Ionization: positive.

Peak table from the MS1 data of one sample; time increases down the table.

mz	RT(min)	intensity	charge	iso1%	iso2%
163.130	4.62	2.7e1	-	-	-
356.223	4.62	2.2e1	-	-	-
201.011	4.62	1.5e1	-	-	-
114.967	4.62	1.3e1	-	-	-
233.078	4.63	3.6e1	-	-	-
596.173	4.63	3.6e1	-	-	-
434.019	4.63	2.0e1	-	-	-
639.181	4.64	9.1e0	-	-	-
324.133	4.65	4.8e1	-	-	-
543.183	4.65	3.9e1	-	-	-
157.999	4.65	1.4e1	-	-	-
609.183	4.66	5.5e1	-	-	-
557.072	4.66	1.1e1	-	-	-
540.243	4.68	4.2e1	-	-	-
100.505	4.68	1.3e1	-	-	-
557.163	4.73	4.6e1	-	-	-
186.958	4.73	3.7e1	-	-	-
115.963	4.73	2.0e1	-	-	-
158.001	4.73	1.2e1	-	-	-
142.963	4.74	1.0e1	-	-	-
344.257	4.75	3.0e1	-	-	-
169.976	4.75	1.6e1	-	-	-
100.508	4.75	1.3e1	-	-	-
102.090	4.76	3.1e1	-	-	-
182.988	4.76	1.4e1	-	-	-
112.017	4.78	2.2e1	-	-	-
100.511	4.79	1.2e1	-	-	-
110.018	4.79	1.8e1	-	-	-
139.988	4.79	1.4e1	-	-	-
788.210	4.79	1.3e1	-	-	-
169.979	4.81	1.2e1	-	-	-
758.686	4.82	5.8e1	-	-	-
186.957	4.82	2.4e1	-	-	-
759.020	4.83	3.4e1	-	-	-
463.112	4.83	2.7e1	-	-	-
147.045	4.85	4.7e1	-	-	-
815.207	4.85	3.0e1	-	-	-
812.672	4.85	3.0e1	-	-	-
165.056	4.85	1.9e1	-	-	-
764.175	4.85	1.4e1	-	-	-
1625.338	4.85	4.7e1	-	-	-
783.669	4.85	1.2e1	-	-	-
1572.421	4.86	4.8e1	-	-	-
1594.333	4.86	4.8e1	1	122	81
1511.406	4.86	4.6e1	-	-	-
1564.332	4.86	3.8e1	1	105	-
495.142	4.86	3.4e1	-	-	-
817.206	4.86	1.5e1	-	-	-
797.661	4.87	5.0e1	1	63	-
799.144	4.87	3.5e1	-	-	-
784.167	4.87	2.5e1	-	-	-
102.093	4.87	2.2e1	-	-	-
771.859	4.88	5.7e1	-	-	-
433.115	4.88	2.1e1	-	-	-
413.062	4.89	4.2e1	2	69	-
649.085	4.89	3.3e1	1	48	-
414.564	4.89	1.3e1	-	-	-
158.003	4.89	1.3e1	-	-	-
578.156	4.90	2.3e1	-	-	-
626.287	4.90	2.1e1	-	-	-
463.128	4.92	3.8e1	1	29	-
366.198	4.93	1.7e1	-	-	-
597.283	4.93	1.1e1	-	-	-
707.201	4.93	1.1e1	-	-	-
712.231	4.94	3.1e1	-	-	-
321.061	4.94	2.0e1	-	-	-
225.077	4.95	2.5e1	-	-	-
428.111	4.95	9.1e0	-	-	-
607.166	4.96	1.8e1	-	-	-
587.088	4.96	1.3e1	-	-	-
115.958	4.96	1.1e1	-	-	-
579.170	4.97	4.1e1	-	-	-
330.168	4.97	3.3e1	-	-	-
495.126	4.97	3.0e1	-	-	-
110.018	4.97	2.0e1	-	-	-
624.274	4.98	4.9e1	-	-	-
143.960	4.98	9.1e0	-	-	-
624.283	4.99	4.0e1	-	-	-
672.183	4.99	3.1e1	-	-	-
154.995	4.99	3.0e1	-	-	-
976.306	4.99	9.2e0	-	-	-
186.953	5.00	3.4e1	-	-	-
534.195	5.01	1.4e1	-	-	-
819.389	5.01	3.2e1	-	-	-
515.168	5.01	2.8e1	-	-	-
819.731	5.02	2.3e1	-	-	-
511.239	5.02	1.5e1	-	-	-
139.971	5.02	1.3e1	-	-	-
159.967	5.02	1.3e1	-	-	-
209.152	5.03	4.1e1	-	-	-
186.957	5.06	3.6e1	-	-	-
331.078	5.07	3.9e1	-	-	-
115.965	5.07	1.7e1	-	-	-
112.014	5.07	2.6e1	-	-	-
112.017	5.08	2.3e1	-	-	-
158.008	5.09	1.5e1	-	-	-
442.223	5.10	1.7e1	-	-	-
154.999	5.11	3.1e1	-	-	-
127.039	5.11	1.6e1	-	-	-
447.186	5.12	3.6e1	-	-	-
595.263	5.12	2.3e1	-	-	-
351.071	5.12	2.0e1	-	-	-
177.058	5.12	1.2e1	-	-	-
552.253	5.12	5.3e1	-	-	-
569.190	5.12	4.4e1	-	-	-
839.062	5.12	3.8e1	-	-	-
838.389	5.12	3.8e1	-	-	-
594.274	5.13	5.6e1	-	-	-
191.142	5.14	1.5e1	-	-	-
130.966	5.15	5.8e1	-	-	-
145.927	5.15	1.6e1	-	-	-
142.961	5.15	1.0e1	-	-	-
393.209	5.16	2.4e1	-	-	-
588.317	5.17	4.4e1	-	-	-
825.116	5.17	1.0e1	-	-	-
640.201	5.18	3.4e1	-	-	-
799.175	5.19	2.6e1	-	-	-
143.968	5.19	9.7e0	-	-	-
111.519	5.20	1.0e1	-	-	-
357.134	5.21	5.8e1	-	-	-
503.199	5.21	3.7e1	-	-	-
102.091	5.21	2.7e1	-	-	-
201.009	5.21	1.8e1	-	-	-
351.071	5.22	2.0e1	-	-	-
327.117	5.22	1.4e1	-	-	-
191.143	5.23	1.2e1	-	-	-
355.097	5.23	2.4e1	-	-	-
550.235	5.25	3.1e1	-	-	-
898.111	5.28	1.9e1	-	-	-
111.984	5.28	1.7e1	-	-	-
101.056	5.28	1.4e1	-	-	-
1531.286	5.29	5.3e1	1	65	-
546.039	5.30	2.5e1	-	-	-
1285.745	5.30	1.6e1	-	-	-
330.074	5.31	2.6e1	-	-	-
605.081	5.31	1.3e1	-	-	-
469.048	5.32	2.6e1	-	-	-
516.143	5.34	1.3e1	-	-	-
154.997	5.35	3.5e1	-	-	-
149.131	5.35	2.7e1	-	-	-
182.983	5.35	2.3e1	-	-	-
143.958	5.35	1.0e1	-	-	-
1043.843	5.35	1.0e1	-	-	-
837.242	5.38	2.2e1	-	-	-
158.004	5.38	1.0e1	-	-	-
112.017	5.39	2.5e1	-	-	-
111.985	5.39	2.4e1	-	-	-
182.989	5.39	1.3e1	-	-	-
171.988	5.39	1.6e1	-	-	-
186.959	5.40	3.6e1	-	-	-
331.086	5.40	1.6e1	-	-	-
521.238	5.41	2.1e1	-	-	-
112.954	5.41	1.0e1	-	-	-
347.073	5.42	1.4e1	-	-	-
112.013	5.44	3.0e1	-	-	-
520.229	5.45	3.8e1	-	-	-
149.022	5.45	1.5e1	-	-	-
156.966	5.45	1.0e1	-	-	-
111.515	5.47	1.0e1	-	-	-
142.965	5.48	9.1e0	-	-	-
175.147	5.49	2.7e1	-	-	-
207.061	5.49	1.1e1	-	-	-
746.216	5.50	1.9e1	-	-	-
102.093	5.51	2.2e1	-	-	-
182.982	5.51	1.8e1	-	-	-
772.216	5.51	1.8e1	-	-	-
495.146	5.52	3.6e1	-	-	-
100.509	5.52	1.6e1	-	-	-
764.185	5.52	1.6e1	-	-	-
714.200	5.53	4.4e1	-	-	-
672.200	5.53	2.9e1	-	-	-
775.185	5.53	2.3e1	-	-	-
177.058	5.53	1.9e1	-	-	-
114.968	5.53	9.9e0	-	-	-
771.211	5.54	3.9e1	-	-	-
791.139	5.54	2.1e1	-	-	-
177.051	5.54	1.5e1	-	-	-
592.199	5.56	3.9e1	-	-	-
836.261	5.56	3.5e1	-	-	-
127.043	5.57	1.9e1	-	-	-
803.239	5.57	1.6e1	-	-	-
112.016	5.61	2.5e1	-	-	-
787.249	5.62	1.2e1	-	-	-
720.208	5.64	5.2e1	-	-	-
115.965	5.65	2.2e1	-	-	-
143.958	5.66	1.4e1	-	-	-
159.969	5.67	1.6e1	-	-	-
145.932	5.67	1.2e1	-	-	-
803.245	5.67	5.1e1	-	-	-
111.518	5.67	1.1e1	-	-	-
112.962	5.68	1.5e1	-	-	-
739.191	5.69	3.3e1	-	-	-
741.184	5.70	3.6e1	-	-	-
111.982	5.70	2.8e1	-	-	-
579.132	5.72	5.4e1	-	-	-
154.997	5.72	3.2e1	-	-	-
169.977	5.72	1.9e1	-	-	-
114.971	5.72	1.2e1	-	-	-
159.961	5.72	1.1e1	-	-	-
142.964	5.73	1.6e1	-	-	-
201.006	5.75	2.1e1	-	-	-
185.987	5.75	1.4e1	-	-	-
186.956	5.77	4.3e1	-	-	-
433.241	5.79	1.5e1	-	-	-
1126.743	5.80	2.1e1	-	-	-
102.092	5.82	2.6e1	-	-	-
986.463	5.82	1.4e1	-	-	-
754.243	5.83	3.8e1	-	-	-
177.056	5.83	1.7e1	-	-	-
139.984	5.84	1.5e1	-	-	-
210.021	5.86	2.9e1	-	-	-
1544.901	5.87	1.0e1	-	-	-
121.030	5.89	2.0e1	-	-	-
233.983	5.91	1.3e1	-	-	-
159.970	5.91	1.2e1	-	-	-
186.954	5.94	4.3e1	-	-	-
171.990	5.94	1.1e1	-	-	-
111.986	5.94	2.6e1	-	-	-
341.144	5.94	2.1e1	-	-	-
139.983	5.94	1.8e1	-	-	-
154.997	5.95	2.4e1	-	-	-
367.108	5.95	2.2e1	-	-	-
112.966	5.96	1.2e1	-	-	-
685.183	5.97	2.1e1	-	-	-
801.185	5.97	1.2e1	-	-	-
745.195	5.98	1.6e1	-	-	-
112.958	6.00	1.2e1	-	-	-
201.006	6.02	2.2e1	-	-	-
1491.360	6.02	1.0e1	-	-	-
143.961	6.03	1.0e1	-	-	-
469.113	6.04	4.4e1	-	-	-
110.016	6.04	2.6e1	-	-	-
185.978	6.04	1.2e1	-	-	-
1464.082	6.05	1.0e1	-	-	-
775.209	6.05	5.4e1	-	-	-
182.988	6.06	2.9e1	-	-	-
139.985	6.06	1.6e1	-	-	-
822.294	6.07	1.1e1	-	-	-
111.982	6.09	2.2e1	-	-	-
201.005	6.09	1.8e1	-	-	-
672.198	6.10	2.0e1	-	-	-
114.970	6.10	1.5e1	-	-	-
100.505	6.10	1.2e1	-	-	-
145.927	6.10	9.4e0	-	-	-
527.153	6.11	2.5e1	-	-	-
236.933	6.11	1.2e1	-	-	-
865.251	6.13	1.1e1	-	-	-
186.955	6.15	3.7e1	-	-	-
154.998	6.16	3.9e1	-	-	-
102.088	6.16	2.1e1	-	-	-
111.986	6.16	2.0e1	-	-	-
140.995	6.16	1.2e1	-	-	-
149.950	6.17	1.0e1	-	-	-
117.958	6.18	1.4e1	-	-	-
823.332	6.22	3.7e1	-	-	-
102.092	6.22	2.3e1	-	-	-
145.926	6.22	1.4e1	-	-	-
177.052	6.22	1.1e1	-	-	-
111.519	6.22	9.1e0	-	-	-
112.015	6.24	3.2e1	-	-	-
115.077	6.24	1.3e1	-	-	-
241.883	6.28	1.3e1	-	-	-
115.965	6.29	2.5e1	-	-	-
100.509	6.30	2.3e1	-	-	-
209.152	6.31	1.5e1	-	-	-
301.248	6.32	4.4e1	-	-	-
257.224	6.32	2.2e1	-	-	-
201.007	6.32	2.0e1	-	-	-
258.892	6.32	1.1e1	-	-	-
669.176	6.34	4.8e1	-	-	-
186.960	6.34	4.0e1	-	-	-
201.012	6.34	2.0e1	-	-	-
442.266	6.35	2.3e1	-	-	-
112.013	6.36	4.1e1	-	-	-
139.984	6.36	2.0e1	-	-	-
102.092	6.38	3.0e1	-	-	-
832.137	6.39	4.6e1	-	-	-
575.183	6.39	2.1e1	-	-	-
659.104	6.39	1.6e1	-	-	-
1048.546	6.39	1.4e1	-	-	-
966.316	6.39	1.3e1	-	-	-
834.137	6.39	1.2e1	-	-	-
878.184	6.39	1.1e1	-	-	-
832.151	6.40	5.7e1	1	61	-
817.184	6.40	4.4e1	-	-	-
418.079	6.40	3.4e1	-	-	-
1574.493	6.40	3.2e1	-	-	-
574.165	6.40	2.0e1	-	-	-
779.226	6.41	5.5e1	-	-	-
760.224	6.41	4.4e1	-	-	-
281.227	6.41	4.4e1	-	-	-
858.279	6.41	3.2e1	-	-	-
156.972	6.41	1.4e1	-	-	-
115.961	6.43	2.4e1	-	-	-
177.125	6.44	1.6e1	-	-	-
201.007	6.45	1.8e1	-	-	-
166.085	6.46	2.4e1	-	-	-
117.962	6.47	9.1e0	-	-	-
419.095	6.48	5.2e1	1	39	-
182.983	6.48	2.9e1	-	-	-
111.985	6.49	2.7e1	-	-	-
112.016	6.49	3.8e1	-	-	-
184.984	6.52	1.3e1	-	-	-
139.986	6.54	1.9e1	-	-	-
111.519	6.54	1.5e1	-	-	-
142.960	6.55	1.1e1	-	-	-
139.990	6.57	1.4e1	-	-	-
158.001	6.57	1.4e1	-	-	-
186.958	6.59	5.1e1	-	-	-
182.982	6.59	3.2e1	-	-	-
102.089	6.59	2.5e1	-	-	-
111.981	6.60	2.6e1	-	-	-
186.954	6.61	4.9e1	-	-	-
567.315	6.61	3.3e1	-	-	-
182.977	6.61	2.7e1	-	-	-
513.295	6.61	1.7e1	-	-	-
803.290	6.61	1.3e1	-	-	-
801.293	6.62	2.6e1	-	-	-
115.968	6.62	1.9e1	-	-	-
142.963	6.62	1.3e1	-	-	-
154.995	6.65	3.9e1	-	-	-
212.169	6.65	1.8e1	-	-	-
159.968	6.66	1.4e1	-	-	-
145.930	6.66	1.3e1	-	-	-
156.965	6.69	1.5e1	-	-	-
111.523	6.72	1.1e1	-	-	-
201.007	6.73	2.6e1	-	-	-
102.092	6.76	2.2e1	-	-	-
199.982	6.76	1.1e1	-	-	-
112.014	6.77	4.3e1	-	-	-
137.989	6.79	9.8e0	-	-	-
140.993	6.80	1.2e1	-	-	-
155.000	6.83	3.0e1	-	-	-
159.964	6.86	1.5e1	-	-	-
142.967	6.87	1.2e1	-	-	-
117.957	6.87	1.2e1	-	-	-
182.979	6.88	3.0e1	-	-	-
102.090	6.89	2.9e1	-	-	-
145.930	6.89	1.3e1	-	-	-
185.982	6.89	1.3e1	-	-	-
599.178	6.90	2.6e1	-	-	-
156.966	6.90	1.4e1	-	-	-
112.014	6.91	5.3e1	-	-	-
111.521	6.92	1.3e1	-	-	-
100.507	6.93	2.2e1	-	-	-
149.952	6.93	9.8e0	-	-	-
201.008	6.94	2.7e1	-	-	-
145.928	6.95	1.2e1	-	-	-
156.970	6.96	1.5e1	-	-	-
142.964	6.98	1.0e1	-	-	-
154.996	6.99	3.4e1	-	-	-
139.986	6.99	2.7e1	-	-	-
557.159	6.99	2.1e1	1	43	-
112.960	7.00	1.9e1	-	-	-
158.004	7.00	1.4e1	-	-	-
497.142	7.01	3.3e1	-	-	-
184.978	7.01	2.1e1	-	-	-
652.207	7.01	1.4e1	-	-	-
169.975	7.02	2.0e1	-	-	-
159.963	7.02	1.5e1	-	-	-
498.150	7.04	1.2e1	-	-	-
601.309	7.04	2.1e1	-	-	-
186.954	7.05	5.0e1	-	-	-
143.957	7.05	1.5e1	-	-	-
111.986	7.06	3.4e1	-	-	-
100.011	7.06	1.3e1	-	-	-
159.966	7.07	1.5e1	-	-	-
330.077	7.07	1.4e1	-	-	-
241.886	7.08	1.9e1	-	-	-
182.978	7.09	3.5e1	-	-	-
102.089	7.09	2.7e1	-	-	-
142.966	7.09	1.1e1	-	-	-
154.992	7.10	3.6e1	-	-	-
110.018	7.10	2.9e1	-	-	-
308.088	7.13	1.0e1	-	-	-
150.133	7.14	1.4e1	-	-	-
367.183	7.15	4.3e1	-	-	-
374.281	7.15	2.6e1	-	-	-
764.280	7.15	1.8e1	1	78	-
679.429	7.15	3.0e1	-	-	-
362.130	7.15	1.5e1	-	-	-
177.129	7.16	4.3e1	-	-	-
692.355	7.16	2.9e1	-	-	-
311.224	7.16	2.6e1	-	-	-
381.150	7.16	1.4e1	-	-	-
159.116	7.17	5.4e1	-	-	-
257.189	7.17	5.2e1	-	-	-
360.276	7.17	5.2e1	-	-	-
505.350	7.17	4.7e1	-	-	-
1091.502	7.17	3.4e1	-	-	-
681.411	7.17	3.3e1	-	-	-
1092.490	7.17	3.2e1	-	-	-
196.143	7.17	3.0e1	-	-	-
133.100	7.17	2.9e1	-	-	-
135.116	7.17	2.7e1	-	-	-
1094.511	7.17	2.3e1	-	-	-
163.040	7.17	1.8e1	-	-	-
107.082	7.17	1.8e1	-	-	-
387.146	7.18	4.1e1	-	-	-
374.291	7.18	2.7e1	-	-	-
